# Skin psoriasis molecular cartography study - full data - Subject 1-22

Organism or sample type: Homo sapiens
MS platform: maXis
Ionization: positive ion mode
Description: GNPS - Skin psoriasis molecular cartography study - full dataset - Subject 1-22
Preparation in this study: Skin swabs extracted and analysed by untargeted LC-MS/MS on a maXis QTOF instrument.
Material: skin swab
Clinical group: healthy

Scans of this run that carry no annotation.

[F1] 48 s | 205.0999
# Strong [over 50%]
188.071
# Medium [15 to 50%]
205.096; 160.095; 159.090

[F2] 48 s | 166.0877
# Strong [over 50%]
166.087; 120.082
# Weak [up to 15%]
162.011; 149.058; 144.000; 131.056; 121.091

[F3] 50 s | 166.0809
# Strong [over 50%]
120.081
# Medium [15 to 50%]
162.009; 143.998; 121.084
# Weak [up to 15%]
149.057; 129.978; 103.047

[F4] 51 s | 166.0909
# Strong [over 50%]
166.089; 120.080
# Weak [up to 15%]
143.995; 121.085

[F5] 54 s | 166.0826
# Strong [over 50%]
120.082
# Weak [up to 15%]
162.011; 149.057; 121.086; 103.059; 84.957

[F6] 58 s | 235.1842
# Strong [over 50%]
235.183
# Weak [up to 15%]
228.956; 190.028; 177.016; 176.084; 86.094

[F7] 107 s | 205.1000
# Strong [over 50%]
188.070
# Medium [15 to 50%]
205.099
# Weak [up to 15%]
189.075; 146.065; 144.077; 142.070

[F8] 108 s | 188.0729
# Strong [over 50%]
188.071
# Medium [15 to 50%]
146.058
# Weak [up to 15%]
147.068; 145.930; 118.069

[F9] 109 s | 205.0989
# Strong [over 50%]
188.072
# Medium [15 to 50%]
205.098; 189.074
# Weak [up to 15%]
144.080

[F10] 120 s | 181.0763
# Strong [over 50%]
159.972; 125.053
# Medium [15 to 50%]
177.986

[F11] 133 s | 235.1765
# Strong [over 50%]
86.097
# Medium [15 to 50%]
207.975; 195.067; 185.083; 177.049; 153.053
# Weak [up to 15%]
87.103

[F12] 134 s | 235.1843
# Strong [over 50%]
235.181
# Weak [up to 15%]
209.113; 189.088; 86.095

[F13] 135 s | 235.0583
# Strong [over 50%]
235.061; 86.099
# Medium [15 to 50%]
187.066

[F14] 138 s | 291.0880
# Strong [over 50%]
291.091; 139.041; 123.046
# Medium [15 to 50%]
289.216; 272.170; 269.043; 258.082; 254.871; 239.027; 181.054; 163.108; 124.046; 107.047; 95.052

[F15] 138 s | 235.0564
# Strong [over 50%]
235.060
# Medium [15 to 50%]
122.042; 86.096

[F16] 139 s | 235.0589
# Strong [over 50%]
235.058
# Medium [15 to 50%]
86.096
# Weak [up to 15%]
218.999; 210.957; 195.093; 187.999; 125.030; 124.047

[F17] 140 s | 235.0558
# Strong [over 50%]
235.058
# Medium [15 to 50%]
181.116
# Weak [up to 15%]
171.101

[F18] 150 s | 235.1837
# Strong [over 50%]
235.180
# Weak [up to 15%]
231.008; 220.019; 212.972; 87.099; 86.095

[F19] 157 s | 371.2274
# Strong [over 50%]
239.150; 133.086
# Medium [15 to 50%]
253.993; 245.932; 221.152
# Weak [up to 15%]
223.019; 177.159

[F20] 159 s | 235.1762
# Strong [over 50%]
86.098
# Medium [15 to 50%]
229.999; 125.031
# Weak [up to 15%]
231.923

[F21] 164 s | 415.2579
# Strong [over 50%]
413.117; 371.228; 354.212; 211.064; 178.060; 177.101; 167.041; 133.091; 131.067; 89.058
# Medium [15 to 50%]
413.257; 362.220; 221.128; 157.173

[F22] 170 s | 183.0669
# Strong [over 50%]
183.066
# Medium [15 to 50%]
181.052; 159.968; 155.079; 123.039
# Weak [up to 15%]
177.980; 169.034; 164.073; 141.959; 131.971; 113.962; 95.051

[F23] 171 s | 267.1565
# Strong [over 50%]
267.156
# Medium [15 to 50%]
249.111
# Weak [up to 15%]
265.117; 250.116; 225.979; 213.090; 203.050; 187.081; 178.063; 159.074

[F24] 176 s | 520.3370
# Strong [over 50%]
520.333; 503.307
# Medium [15 to 50%]
504.303
# Weak [up to 15%]
472.054; 356.199; 315.053; 292.098; 273.092; 250.912; 178.108; 177.116; 175.103; 133.088; 131.076

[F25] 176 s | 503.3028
# Strong [over 50%]
327.214; 221.137; 177.114; 133.090; 89.061
# Medium [15 to 50%]
500.187; 423.075; 393.020; 379.077; 328.207; 283.180; 279.083; 277.140; 178.105

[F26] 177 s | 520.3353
# Strong [over 50%]
520.337
# Medium [15 to 50%]
504.300; 503.302; 415.252; 133.090
# Weak [up to 15%]
515.310; 495.842; 419.096; 329.166; 299.055; 285.102; 189.096; 177.106; 148.040

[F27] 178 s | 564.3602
# Strong [over 50%]
564.364; 547.336
# Medium [15 to 50%]
562.335; 548.361; 501.127; 478.062; 398.151; 348.191; 315.162; 177.114
# Weak [up to 15%]
561.310; 542.249; 446.131; 324.198

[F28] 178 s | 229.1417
# Strong [over 50%]
229.142
# Medium [15 to 50%]
210.160
# Weak [up to 15%]
211.128; 208.044; 204.962

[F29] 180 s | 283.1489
# Strong [over 50%]
281.159; 279.014; 270.063; 267.175; 266.146; 266.062; 255.028; 182.054; 123.036; 121.029; 89.062
# Medium [15 to 50%]
264.135; 205.089; 123.078

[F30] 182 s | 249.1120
# Strong [over 50%]
249.112
# Weak [up to 15%]
248.145

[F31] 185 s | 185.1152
# Strong [over 50%]
185.119
# Medium [15 to 50%]
181.016; 145.106
# Weak [up to 15%]
181.119

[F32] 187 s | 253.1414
# Strong [over 50%]
253.135
# Weak [up to 15%]
253.098

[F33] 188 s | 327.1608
# Strong [over 50%]
181.049; 163.071; 121.068
# Medium [15 to 50%]
325.086; 309.138; 301.130; 295.131; 275.163; 264.981; 181.157; 170.078; 163.039; 137.059; 122.042

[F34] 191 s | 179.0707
# Strong [over 50%]
179.068; 161.062
# Medium [15 to 50%]
151.076; 147.046; 99.045

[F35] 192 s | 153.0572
# Strong [over 50%]
153.054
# Medium [15 to 50%]
134.067; 121.024; 94.043
# Weak [up to 15%]
95.046

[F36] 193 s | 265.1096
# Strong [over 50%]
205.086
# Medium [15 to 50%]
209.123; 190.057; 173.053; 159.087
# Weak [up to 15%]
255.018; 249.150; 247.241; 241.093; 235.099; 218.202; 209.052; 175.126

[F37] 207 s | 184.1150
# Strong [over 50%]
184.115
# Medium [15 to 50%]
161.099; 95.015
# Weak [up to 15%]
181.120; 179.112; 167.101; 163.111; 162.100; 160.969; 157.146; 156.143; 99.045; 83.083; 77.002

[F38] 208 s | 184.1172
# Strong [over 50%]
184.115
# Medium [15 to 50%]
179.110; 161.099
# Weak [up to 15%]
181.128; 163.112; 163.094; 159.979; 141.957; 137.967; 131.972

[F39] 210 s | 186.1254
# Strong [over 50%]
163.115
# Medium [15 to 50%]
181.954; 181.129; 179.981; 127.095
# Weak [up to 15%]
183.018; 181.015; 166.122; 164.123; 164.101; 162.102; 162.011; 143.088; 134.105

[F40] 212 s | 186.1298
# Strong [over 50%]
186.128; 163.114
# Medium [15 to 50%]
181.128; 164.123; 145.104; 134.996; 85.065
# Weak [up to 15%]
176.031; 166.157; 127.084; 120.043

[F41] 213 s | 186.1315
# Strong [over 50%]
186.131; 163.115
# Medium [15 to 50%]
181.121
# Weak [up to 15%]
182.122; 181.951; 164.115; 163.943; 162.099; 148.967; 119.977; 84.957; 79.020

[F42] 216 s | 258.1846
# Strong [over 50%]
258.187
# Weak [up to 15%]
240.117; 225.140; 216.166; 215.141; 213.126; 195.018; 183.100; 104.069

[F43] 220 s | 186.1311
# Strong [over 50%]
163.114
# Medium [15 to 50%]
186.130; 181.122
# Weak [up to 15%]
182.132; 177.018; 164.117; 158.145; 145.932; 139.113; 121.066; 117.071; 107.051

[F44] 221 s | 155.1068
# Strong [over 50%]
155.104; 137.094
# Medium [15 to 50%]
113.057; 109.103; 95.088

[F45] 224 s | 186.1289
# Strong [over 50%]
186.131; 181.125; 163.117
# Medium [15 to 50%]
167.105; 164.118; 145.107; 127.095; 91.053
# Weak [up to 15%]
169.091; 167.023; 146.109; 121.068; 108.056; 99.066

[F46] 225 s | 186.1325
# Strong [over 50%]
186.130; 163.115
# Weak [up to 15%]
182.130; 181.125; 165.094; 121.072; 119.950; 107.082; 79.020

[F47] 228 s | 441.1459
# Strong [over 50%]
441.151
# Medium [15 to 50%]
277.074
# Weak [up to 15%]
439.279; 393.912; 380.148; 370.194; 333.122; 294.212; 293.169; 285.170; 245.119; 201.063; 181.048; 163.071

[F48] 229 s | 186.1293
# Strong [over 50%]
186.131; 163.114
# Medium [15 to 50%]
181.125
# Weak [up to 15%]
164.118; 159.087; 145.109; 129.093; 127.093; 103.060; 91.896

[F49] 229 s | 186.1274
# Strong [over 50%]
186.129; 163.115
# Medium [15 to 50%]
181.126
# Weak [up to 15%]
181.018; 180.023; 170.126; 164.119; 163.038; 161.098; 145.104; 128.093; 84.043

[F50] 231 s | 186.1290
# Strong [over 50%]
186.130; 163.114
# Medium [15 to 50%]
181.129; 164.113
# Weak [up to 15%]
181.950; 174.170; 169.121; 146.102; 121.098

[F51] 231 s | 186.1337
# Strong [over 50%]
186.132; 163.115
# Medium [15 to 50%]
181.129
# Weak [up to 15%]
182.128; 146.108; 139.118; 135.992; 127.967; 127.094; 99.060; 93.041

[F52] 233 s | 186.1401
# Strong [over 50%]
163.115
# Medium [15 to 50%]
181.124
# Weak [up to 15%]
181.949; 164.115; 161.999; 146.957; 143.962; 127.091; 113.017

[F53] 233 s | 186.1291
# Strong [over 50%]
186.130; 163.114
# Medium [15 to 50%]
181.125
# Weak [up to 15%]
164.118; 127.089; 124.115; 99.066

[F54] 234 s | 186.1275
# Strong [over 50%]
181.127; 163.115
# Weak [up to 15%]
183.123; 182.128; 167.124; 164.119; 162.006; 147.098; 145.108; 127.092; 99.060; 93.040; 84.963

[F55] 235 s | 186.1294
# Strong [over 50%]
186.132; 163.115
# Medium [15 to 50%]
181.128; 164.116; 145.104
# Weak [up to 15%]
182.129; 182.019; 159.085; 157.133; 143.998; 139.114; 127.094; 99.064; 96.995

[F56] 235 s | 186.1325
# Strong [over 50%]
186.131; 163.115
# Medium [15 to 50%]
181.126; 145.104
# Weak [up to 15%]
182.125; 164.112; 126.066; 122.065; 117.977; 75.028

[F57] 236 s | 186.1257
# Strong [over 50%]
186.129; 163.115
# Medium [15 to 50%]
181.125; 145.106
# Weak [up to 15%]
182.123; 181.954; 181.023; 180.017; 168.096; 164.120; 146.104; 134.963; 120.049; 95.013

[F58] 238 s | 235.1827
# Strong [over 50%]
235.180
# Weak [up to 15%]
217.106; 185.032; 171.115; 169.934; 140.110; 125.036; 121.104; 116.001; 86.099

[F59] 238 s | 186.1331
# Strong [over 50%]
186.131; 181.126; 163.115
# Medium [15 to 50%]
145.106
# Weak [up to 15%]
182.125; 164.112; 153.128; 128.101; 127.095; 109.072; 102.044; 100.064

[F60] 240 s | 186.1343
# Strong [over 50%]
186.132; 181.125; 163.115
# Medium [15 to 50%]
145.104
# Weak [up to 15%]
169.087; 168.045; 164.118; 161.101; 147.079; 127.095; 75.025
